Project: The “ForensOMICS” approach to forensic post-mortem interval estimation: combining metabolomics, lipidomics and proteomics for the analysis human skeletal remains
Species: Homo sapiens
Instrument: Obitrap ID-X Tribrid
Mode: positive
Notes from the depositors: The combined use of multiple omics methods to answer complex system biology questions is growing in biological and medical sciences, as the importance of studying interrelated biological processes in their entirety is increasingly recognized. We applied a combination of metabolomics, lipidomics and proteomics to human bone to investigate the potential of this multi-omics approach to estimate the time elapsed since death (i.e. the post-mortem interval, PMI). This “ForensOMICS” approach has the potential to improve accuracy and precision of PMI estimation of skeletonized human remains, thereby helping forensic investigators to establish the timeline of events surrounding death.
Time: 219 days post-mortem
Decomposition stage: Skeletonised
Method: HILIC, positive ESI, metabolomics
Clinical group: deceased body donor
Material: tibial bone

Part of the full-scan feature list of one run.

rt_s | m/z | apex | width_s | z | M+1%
610 | 159.6431 | 5.4e4 | 5 | - | -
610 | 158.5122 | 5.3e4 | 6 | - | -
610 | 182.0551 | 3.4e4 | 6 | - | -
611 | 159.0533 | 7.2e4 | 6 | - | -
611 | 799.5555 | 6.7e4 | 7 | - | -
611 | 646.4676 | 6.6e4 | 9 | - | -
611 | 523.3348 | 4.9e4 | 10 | - | -
611 | 389.2575 | 4.9e4 | 40 | - | -
611 | 189.1343 | 4.7e4 | 4 | - | -
611 | 580.4280 | 4.4e4 | 5 | - | -
611 | 568.7335 | 3.9e4 | 4 | - | -
611 | 861.6674 | 3.3e4 | 8 | - | -
611 | 788.6073 | 3.3e4 | 9 | - | -
611 | 828.5139 | 3.3e4 | 7 | - | -
611 | 525.2875 | 3.1e4 | 25 | - | -
611 | 949.7215 | 3.1e4 | 22 | - | -
611 | 159.0934 | 3.1e4 | 4 | - | -
611 | 533.7166 | 5.0e4 | 5 | 3 | 88
611 | 548.3919 | 4.5e4 | 6 | - | -
612 | 726.5226 | 9.6e4 | 4 | - | -
612 | 537.6756 | 6.6e4 | 7 | - | -
612 | 643.9067 | 5.1e4 | 6 | - | -
612 | 577.7431 | 4.2e4 | 10 | - | -
612 | 578.4128 | 3.3e4 | 12 | - | -
612 | 493.9844 | 3.3e4 | 10 | - | -
613 | 116.0703 | 6.4e4 | 9 | - | -
613 | 915.4616 | 6.4e4 | 5 | 1 | 58
613 | 323.1318 | 4.5e4 | 5 | - | -
613 | 112.0754 | 3.9e4 | 7 | - | -
613 | 775.4830 | 3.3e4 | 7 | 2 | 92
613 | 682.9974 | 3.2e4 | 15 | - | -
613 | 920.6859 | 3.1e4 | 27 | - | -
613 | 555.3523 | 3.1e4 | 4 | 2 | 71
613 | 229.1178 | 2.2e5 | 7 | 1 | 14
613 | 197.0893 | 1.3e5 | 6 | - | -
613 | 219.0712 | 8.1e4 | 6 | - | -
613 | 461.2116 | 7.7e4 | 7 | - | -
613 | 592.7531 | 6.4e4 | 6 | - | -
613 | 567.0261 | 4.9e4 | 3 | - | -
613 | 378.1750 | 4.6e4 | 6 | - | -
613 | 341.1251 | 4.5e4 | 5 | - | -
613 | 756.5329 | 4.4e4 | 7 | - | -
613 | 491.8750 | 4.2e4 | 9 | - | -
613 | 673.4951 | 3.8e4 | 4 | - | -
613 | 727.0238 | 3.4e4 | 4 | - | -
613 | 539.7175 | 3.4e4 | 5 | - | -
613 | 901.6240 | 3.4e4 | 9 | 2 | 70
613 | 771.0502 | 3.3e4 | 9 | - | -
613 | 819.5089 | 3.1e4 | 16 | - | -
614 | 293.1215 | 7.8e4 | 7 | - | -
615 | 315.1035 | 3.5e4 | 6 | - | -
615 | 281.1215 | 8.8e4 | 9 | - | -
616 | 260.1236 | 4.5e4 | 6 | - | -
616 | 349.8917 | 3.5e4 | 11 | - | -
617 | 308.1211 | 3.2e4 | 9 | - | -
618 | 286.1392 | 2.3e5 | 11 | 1 | 14
618 | 233.1128 | 5.5e4 | 6 | - | -
618 | 357.1766 | 4.6e4 | 9 | - | -
618 | 383.1926 | 1.5e5 | 9 | 1 | 17
618 | 190.1182 | 5.7e4 | 7 | - | -
618 | 197.1006 | 3.5e4 | 5 | - | -
619 | 322.1480 | 1.1e5 | 5 | - | -
619 | 212.1002 | 3.4e4 | 6 | - | -
620 | 164.0291 | 5.9e4 | 8 | - | -
620 | 252.1438 | 3.4e4 | 7 | - | -
620 | 753.9721 | 3.1e4 | 14 | - | -
621 | 364.1589 | 1.4e5 | 5 | 1 | 12
622 | 294.9384 | 3.3e4 | 12 | - | -
624 | 537.6756 | 4.5e4 | 6 | - | -
624 | 307.1371 | 3.3e4 | 6 | - | -
624 | 173.4622 | 5.8e4 | 4 | - | -
624 | 285.1552 | 4.2e4 | 5 | - | -
624 | 821.5685 | 4.0e4 | 4 | - | -
624 | 539.0486 | 3.7e4 | 4 | - | -
624 | 528.4061 | 3.4e4 | 11 | - | -
625 | 212.1390 | 1.8e5 | 5 | 1 | 12
625 | 879.6106 | 3.2e4 | 30 | - | -
625 | 226.9511 | 1.2e5 | 27 | - | -
625 | 770.5490 | 7.8e4 | 9 | - | -
625 | 168.1492 | 6.8e4 | 4 | - | -
625 | 511.2503 | 5.6e4 | 8 | - | -
625 | 158.9638 | 4.9e4 | 28 | - | -
625 | 152.9468 | 4.2e4 | 19 | - | -
625 | 621.8940 | 3.4e4 | 21 | - | -
625 | 638.9722 | 3.1e4 | 11 | - | -
625 | 876.6601 | 3.1e4 | 12 | - | -
626 | 288.9214 | 1.3e5 | 28 | - | -
626 | 191.4661 | 5.7e4 | 9 | - | -
626 | 356.9092 | 4.2e4 | 19 | - | -
626 | 225.0955 | 3.7e4 | 6 | - | -
626 | 538.3440 | 3.5e4 | 7 | - | -
626 | 424.8967 | 3.4e4 | 14 | - | -
626 | 865.5945 | 3.1e4 | 10 | - | -
628 | 189.0867 | 1.5e5 | 6 | - | -
629 | 343.1611 | 4.1e4 | 6 | - | -
630 | 214.1183 | 4.1e4 | 6 | - | -
630 | 563.0685 | 6.3e4 | 3 | - | -
631 | 365.1058 | 7.5e4 | 6 | - | -
631 | 260.1238 | 6.0e4 | 6 | - | -
631 | 301.1504 | 4.3e4 | 4 | - | -
631 | 378.1752 | 3.6e4 | 7 | - | -
631 | 568.3997 | 3.4e4 | 12 | - | -
631 | 275.9763 | 3.3e4 | 7 | - | -
632 | 214.0060 | 9.7e4 | 8 | - | -
633 | 192.0240 | 1.3e5 | 7 | - | -
633 | 281.9933 | 6.2e4 | 6 | - | -
633 | 173.4600 | 5.0e4 | 5 | - | -
633 | 435.1964 | 4.0e4 | 5 | - | -
633 | 577.8675 | 3.2e4 | 3 | - | -
633 | 253.9944 | 3.1e4 | 6 | - | -
633 | 336.9463 | 5.1e4 | 6 | - | -
633 | 361.0594 | 4.1e4 | 3 | - | -
633 | 636.7793 | 4.0e4 | 6 | - | -
633 | 227.1750 | 3.9e4 | 25 | - | -
633 | 567.3618 | 3.4e4 | 5 | - | -
635 | 501.2452 | 8.6e4 | 6 | 1 | 34
635 | 511.2507 | 5.2e4 | 7 | 1 | 30
636 | 205.1179 | 4.2e4 | 6 | - | -
637 | 187.1074 | 6.9e4 | 7 | - | -
637 | 171.1376 | 3.1e4 | 26 | - | -
637 | 308.1213 | 5.3e4 | 7 | - | -
639 | 203.1023 | 3.4e4 | 8 | - | -
640 | 280.0917 | 1.2e5 | 5 | - | -
640 | 281.1216 | 6.3e4 | 4 | - | -
640 | 338.1429 | 2.2e5 | 4 | 1 | 13
640 | 309.1164 | 1.5e5 | 6 | 1 | 13
640 | 343.1610 | 7.8e4 | 6 | - | -
640 | 331.0984 | 6.8e4 | 5 | - | -
640 | 318.1654 | 6.7e4 | 6 | - | -
640 | 357.1766 | 5.0e4 | 6 | - | -
640 | 247.0573 | 4.6e4 | 6 | - | -
640 | 335.9622 | 3.7e4 | 7 | - | -
640 | 364.1590 | 3.4e4 | 3 | - | -
641 | 169.0580 | 3.8e4 | 6 | - | -
641 | 231.0284 | 3.4e4 | 6 | - | -
641 | 245.9929 | 4.1e4 | 5 | - | -
641 | 317.1451 | 3.2e4 | 7 | - | -
642 | 219.0971 | 7.2e4 | 6 | - | -
642 | 253.0103 | 4.6e4 | 8 | - | -
642 | 236.0791 | 7.2e4 | 5 | - | -
642 | 359.0911 | 3.9e4 | 5 | - | -
643 | 417.2220 | 8.1e4 | 4 | 1 | 23
643 | 285.2028 | 5.0e4 | 5 | - | -
644 | 320.9976 | 3.6e4 | 7 | - | -
644 | 582.0366 | 3.2e4 | 26 | 3 | 62
645 | 301.1500 | 3.6e4 | 8 | - | -
645 | 358.1717 | 3.3e4 | 5 | - | -
645 | 278.0799 | 1.9e5 | 5 | 1 | 8
645 | 440.2137 | 5.8e4 | 5 | - | -
645 | 143.9586 | 5.3e4 | 3 | - | -
645 | 494.8108 | 5.0e4 | 2 | - | -
645 | 215.4903 | 4.4e4 | 5 | - | -
645 | 306.8930 | 4.0e4 | 5 | - | -
645 | 414.1981 | 3.8e4 | 6 | - | -
647 | 766.8850 | 4.0e4 | 4 | 2 | 96
647 | 399.1873 | 3.7e4 | 8 | - | -
647 | 300.0618 | 3.1e4 | 5 | - | -
647 | 150.0134 | 5.3e4 | 6 | - | -
650 | 558.2664 | 8.5e4 | 5 | 1 | 34
651 | 260.1236 | 4.3e4 | 8 | - | -
651 | 548.3927 | 4.3e4 | 13 | - | -
652 | 118.0860 | 2.5e5 | 2 | - | -
652 | 173.4597 | 6.7e4 | 3 | - | -
652 | 164.9202 | 3.8e4 | 24 | - | -
652 | 356.9093 | 3.7e4 | 23 | - | -
652 | 424.8969 | 3.3e4 | 19 | - | -
654 | 343.1612 | 1.1e5 | 6 | 1 | 14
655 | 125.9860 | 2.3e5 | 19 | - | -
655 | 553.2611 | 4.1e4 | 9 | - | -
656 | 220.0665 | 1.8e5 | 6 | 1 | 9
656 | 220.9342 | 8.5e4 | 25 | - | -
656 | 338.1433 | 6.3e4 | 4 | - | -
656 | 303.8833 | 4.8e4 | 16 | - | -
656 | 282.0370 | 4.3e4 | 5 | - | -
656 | 297.0014 | 3.3e4 | 5 | - | -
656 | 365.1434 | 3.2e4 | 5 | - | -
657 | 176.1027 | 2.3e5 | 6 | 1 | 9
657 | 118.0859 | 2.3e5 | 4 | - | -
657 | 113.0707 | 3.5e4 | 5 | - | -
662 | 456.2089 | 4.8e4 | 4 | - | -
664 | 343.8750 | 3.1e4 | 23 | - | -
664 | 220.1501 | 8.6e4 | 9 | 3 | 65
668 | 449.0576 | 8.0e4 | 4 | - | -
668 | 464.0220 | 6.5e4 | 4 | - | -
668 | 532.0087 | 5.3e4 | 4 | - | -
668 | 423.0641 | 5.1e4 | 3 | - | -
668 | 843.1943 | 4.4e4 | 2 | - | -
668 | 765.1788 | 4.3e4 | 8 | - | -
668 | 428.0792 | 3.9e4 | 8 | - | -
668 | 229.4817 | 3.8e4 | 8 | 3 | 59
668 | 501.0798 | 3.7e4 | 4 | - | -
668 | 517.0450 | 3.5e4 | 4 | - | -
668 | 189.0867 | 3.1e4 | 8 | - | -
669 | 396.0349 | 1.4e5 | 8 | - | -
669 | 775.2075 | 1.4e5 | 7 | 1 | 24
669 | 442.0402 | 7.3e4 | 8 | - | -
670 | 173.4594 | 8.4e4 | 2 | - | -
670 | 494.8114 | 6.6e4 | 5 | - | -
670 | 471.7954 | 4.4e4 | 4 | - | -
670 | 437.2355 | 3.6e4 | 10 | - | -
670 | 261.1305 | 3.5e4 | 6 | - | -
671 | 427.0757 | 2.5e5 | 9 | - | -
671 | 738.1503 | 1.9e5 | 6 | 1 | 27
671 | 769.1908 | 1.3e5 | 6 | - | -
671 | 481.2616 | 5.6e4 | 4 | - | -
671 | 349.1832 | 5.5e4 | 8 | - | -
671 | 704.2120 | 5.1e4 | 5 | 2 | 49
671 | 393.2097 | 4.5e4 | 10 | - | -
671 | 274.1870 | 3.5e4 | 5 | - | -
671 | 761.1351 | 3.4e4 | 6 | - | -
671 | 325.1125 | 1.6e5 | 5 | 1 | 16
671 | 685.2386 | 7.3e4 | 5 | 1 | 28
671 | 167.0788 | 3.7e4 | 5 | - | -
672 | 388.1817 | 6.2e4 | 6 | - | -
672 | 609.2506 | 3.6e4 | 6 | - | -
672 | 760.1317 | 8.4e4 | 7 | - | -
672 | 770.1946 | 3.4e4 | 6 | - | -
674 | 791.1729 | 4.4e4 | 7 | - | -
674 | 495.0630 | 4.1e4 | 9 | - | -
674 | 409.2195 | 3.5e4 | 5 | - | -
674 | 532.0091 | 5.4e4 | 4 | - | -
675 | 501.0799 | 4.8e4 | 4 | - | -
675 | 517.0450 | 4.3e4 | 5 | - | -
675 | 485.0547 | 3.4e4 | 3 | - | -
675 | 173.4620 | 1.6e5 | 2 | - | -
675 | 423.0642 | 4.5e4 | 4 | - | -
676 | 220.8219 | 3.3e4 | 9 | - | -
677 | 494.8115 | 1.1e5 | 2 | - | -
677 | 471.7955 | 6.1e4 | 3 | - | -
680 | 226.9511 | 7.6e4 | 25 | - | -
680 | 563.0681 | 4.5e4 | 18 | - | -
680 | 578.0775 | 3.7e4 | 2 | - | -
681 | 220.9342 | 1.0e5 | 70 | - | -
681 | 215.4903 | 3.3e4 | 7 | - | -
684 | 425.1856 | 4.5e4 | 5 | 2 | 50
685 | 275.1346 | 6.1e4 | 6 | - | -
687 | 158.9638 | 3.1e4 | 23 | - | -
688 | 288.9215 | 1.3e5 | 67 | - | -
694 | 563.0681 | 4.7e4 | 5 | - | -
694 | 836.0861 | 4.3e4 | 11 | - | -
694 | 607.4291 | 3.4e4 | 9 | 3 | 55
695 | 298.1006 | 4.9e4 | 5 | - | -
696 | 276.1186 | 1.5e5 | 5 | - | -
696 | 356.9093 | 4.3e4 | 56 | - | -
696 | 295.0955 | 9.1e4 | 5 | 1 | 15
697 | 152.9468 | 4.8e4 | 74 | - | -
698 | 173.4616 | 5.9e4 | 2 | - | -
698 | 601.3415 | 4.4e4 | 5 | - | -
699 | 118.0860 | 2.3e5 | 9 | - | -
706 | 406.1320 | 6.3e4 | 5 | - | -
707 | 384.1503 | 1.1e5 | 5 | 1 | 14
709 | 403.1936 | 1.2e5 | 6 | - | -
711 | 175.1187 | 9.4e4 | 6 | - | -
713 | 118.0860 | 2.3e5 | 13 | - | -
714 | 641.1230 | 5.5e4 | 5 | - | -
715 | 173.4618 | 6.4e4 | 2 | - | -
715 | 281.9041 | 4.8e4 | 54 | - | -
716 | 441.2974 | 3.3e4 | 42 | - | -
717 | 343.8750 | 3.8e4 | 75 | - | -
719 | 471.7954 | 7.6e4 | 21 | - | -
719 | 306.8926 | 3.3e4 | 36 | - | -
720 | 303.8833 | 9.0e4 | 20 | - | -
720 | 118.0859 | 2.2e5 | 5 | - | -
720 | 173.4601 | 3.6e4 | 3 | - | -
721 | 130.1588 | 2.5e5 | 9 | - | -
726 | 453.7851 | 4.8e4 | 3 | - | -
726 | 282.9047 | 3.7e4 | 71 | - | -
728 | 563.4026 | 3.6e4 | 4 | - | -
732 | 173.4620 | 4.1e4 | 12 | - | -
732 | 130.1588 | 2.1e5 | 8 | - | -
733 | 232.1401 | 4.6e4 | 5 | - | -
733 | 350.8924 | 3.8e4 | 71 | - | -
737 | 143.9966 | 9.2e4 | 65 | - | -
738 | 130.1588 | 2.0e5 | 6 | - | -
739 | 470.8114 | 3.6e4 | 8 | - | -
741 | 184.9852 | 1.3e5 | 21 | - | -
741 | 494.8116 | 1.1e5 | 8 | 1 | 20
741 | 471.7956 | 7.2e4 | 7 | - | -
741 | 186.9807 | 5.7e4 | 17 | - | -
741 | 143.9587 | 5.0e4 | 21 | - | -
741 | 143.0813 | 4.4e4 | 4 | - | -
741 | 140.9954 | 4.2e4 | 24 | - | -
741 | 161.9693 | 3.5e4 | 19 | - | -
742 | 469.7089 | 4.3e4 | 10 | 2 | 62
742 | 130.1588 | 2.0e5 | 6 | - | -
743 | 522.2020 | 2.3e5 | 4 | 1 | 23
743 | 527.1575 | 1.0e5 | 5 | 1 | 20
743 | 325.1124 | 3.8e4 | 5 | - | -
747 | 294.8779 | 3.4e4 | 29 | - | -
747 | 287.8605 | 4.5e4 | 16 | - | -
750 | 139.9876 | 6.7e4 | 25 | - | -
751 | 226.8906 | 4.9e4 | 18 | - | -
751 | 164.9202 | 7.8e4 | 26 | - | -
752 | 130.1588 | 2.5e5 | 7 | - | -
752 | 118.0860 | 2.3e5 | 31 | - | -
752 | 577.7435 | 4.0e4 | 5 | - | -
752 | 204.9086 | 3.7e4 | 12 | - | -
752 | 144.9566 | 3.1e4 | 11 | - | -
754 | 335.0734 | 8.1e4 | 5 | - | -
755 | 130.1587 | 2.1e5 | 3 | - | -
755 | 173.4619 | 5.4e4 | 7 | - | -
755 | 382.8374 | 4.3e4 | 8 | - | -
755 | 135.0550 | 4.0e4 | 116 | - | -
757 | 814.0726 | 3.8e4 | 4 | - | -
757 | 236.9471 | 3.6e4 | 18 | - | -
758 | 118.0860 | 2.5e5 | 8 | - | -
758 | 218.9743 | 9.8e4 | 21 | - | -
758 | 292.9416 | 6.2e4 | 14 | - | -
758 | 601.8520 | 3.4e4 | 9 | - | -
758 | 366.9097 | 1.0e5 | 11 | - | -
759 | 252.9767 | 6.1e4 | 7 | - | -
759 | 283.9062 | 4.9e4 | 8 | - | -
759 | 367.9712 | 4.7e4 | 7 | - | -
759 | 487.9200 | 3.3e4 | 7 | - | -
760 | 381.8742 | 1.2e5 | 8 | - | -
760 | 248.0213 | 5.7e4 | 5 | - | -
760 | 481.9030 | 5.2e4 | 7 | - | -
760 | 501.8230 | 4.8e4 | 8 | - | -
760 | 403.8559 | 4.1e4 | 8 | - | -
760 | 496.8678 | 3.8e4 | 6 | - | -
760 | 235.9502 | 3.7e4 | 7 | - | -
760 | 363.0154 | 3.5e4 | 5 | - | -
760 | 371.8651 | 7.5e4 | 14 | - | -
760 | 386.8296 | 7.0e4 | 11 | - | -
760 | 486.8585 | 6.0e4 | 11 | - | -
760 | 482.9645 | 3.8e4 | 5 | - | -
760 | 596.8966 | 3.5e4 | 7 | - | -
760 | 137.9829 | 3.1e4 | 8 | - | -
761 | 257.9321 | 4.1e4 | 11 | - | -
762 | 118.0860 | 2.3e5 | 6 | - | -
762 | 269.9256 | 4.7e4 | 14 | - | -
763 | 491.8139 | 3.7e4 | 14 | - | -
763 | 195.9584 | 4.4e4 | 21 | - | -
765 | 142.9383 | 1.3e5 | 21 | - | -
765 | 376.8204 | 4.7e4 | 20 | - | -
766 | 262.8874 | 1.1e5 | 20 | - | -
766 | 284.8694 | 3.1e4 | 8 | - | -
767 | 164.9202 | 5.7e4 | 8 | - | -
767 | 297.8970 | 5.7e4 | 21 | - | -
768 | 684.2554 | 4.1e4 | 4 | - | -
769 | 226.8906 | 3.8e4 | 6 | - | -
770 | 130.0159 | 4.4e4 | 3 | - | -
770 | 281.9196 | 4.1e4 | 2 | - | -
770 | 276.9640 | 3.8e4 | 4 | - | -
771 | 294.9621 | 3.5e4 | 8 | - | -
772 | 610.8879 | 1.1e5 | 4 | - | -
772 | 291.9760 | 5.2e4 | 9 | - | -
772 | 644.8392 | 4.8e4 | 5 | 1 | 66
772 | 404.9099 | 4.5e4 | 6 | - | -
772 | 257.9768 | 4.2e4 | 11 | - | -
772 | 698.8716 | 4.1e4 | 4 | - | -
772 | 385.9256 | 4.1e4 | 6 | - | -
772 | 270.9715 | 3.5e4 | 8 | - | -
772 | 483.3760 | 3.5e4 | 8 | - | -
772 | 402.9629 | 3.2e4 | 9 | - | -
772 | 430.9316 | 3.1e4 | 6 | - | -
773 | 412.9212 | 2.4e5 | 5 | - | -
773 | 498.9065 | 1.5e5 | 5 | 1 | 44
773 | 316.9769 | 1.5e5 | 8 | 1 | 30
773 | 357.9775 | 1.3e5 | 5 | 1 | 39
773 | 497.9092 | 1.2e5 | 5 | - | -
773 | 612.8867 | 1.2e5 | 5 | - | -
773 | 527.9027 | 1.0e5 | 5 | - | -
773 | 268.9600 | 1.0e5 | 10 | - | -
773 | 296.9421 | 9.9e4 | 5 | - | -
773 | 526.9017 | 8.4e4 | 5 | - | -
773 | 129.0142 | 8.2e4 | 5 | - | -
773 | 613.8868 | 8.1e4 | 5 | - | -
773 | 525.9035 | 7.9e4 | 5 | - | -
773 | 286.9579 | 7.4e4 | 5 | - | -
773 | 423.9546 | 6.6e4 | 5 | - | -
773 | 382.9412 | 6.5e4 | 9 | 1 | 41
773 | 221.0073 | 6.1e4 | 10 | - | -
773 | 384.9249 | 6.0e4 | 7 | - | -
773 | 640.8810 | 5.8e4 | 5 | 1 | 62
773 | 148.0270 | 5.6e4 | 6 | - | -
773 | 402.9364 | 5.6e4 | 5 | - | -
773 | 475.9161 | 5.4e4 | 3 | - | -
773 | 227.9836 | 5.4e4 | 4 | - | -
773 | 639.8839 | 5.2e4 | 4 | - | -
773 | 269.0101 | 4.9e4 | 5 | - | -
773 | 353.9466 | 4.8e4 | 9 | - | -
773 | 249.9252 | 4.8e4 | 8 | - | -
773 | 288.9547 | 4.6e4 | 6 | - | -
773 | 457.9060 | 4.5e4 | 8 | - | -
773 | 287.9589 | 4.3e4 | 5 | - | -
773 | 726.5231 | 4.1e4 | 9 | - | -
773 | 295.9583 | 3.7e4 | 6 | - | -
773 | 516.9157 | 3.6e4 | 6 | - | -
773 | 330.9303 | 3.4e4 | 9 | - | -
774 | 138.0271 | 2.0e5 | 6 | 1 | 15
774 | 239.9661 | 1.7e5 | 11 | 1 | 18
774 | 132.0139 | 1.6e5 | 6 | 1 | 16
774 | 356.9808 | 1.5e5 | 5 | - | -
774 | 332.9634 | 1.5e5 | 5 | - | -
774 | 173.4606 | 1.5e5 | 2 | - | -
774 | 100.0241 | 1.4e5 | 8 | - | -
774 | 316.9505 | 1.4e5 | 5 | 1 | 19
774 | 182.9620 | 1.2e5 | 4 | - | -
774 | 413.9220 | 1.1e5 | 4 | - | -
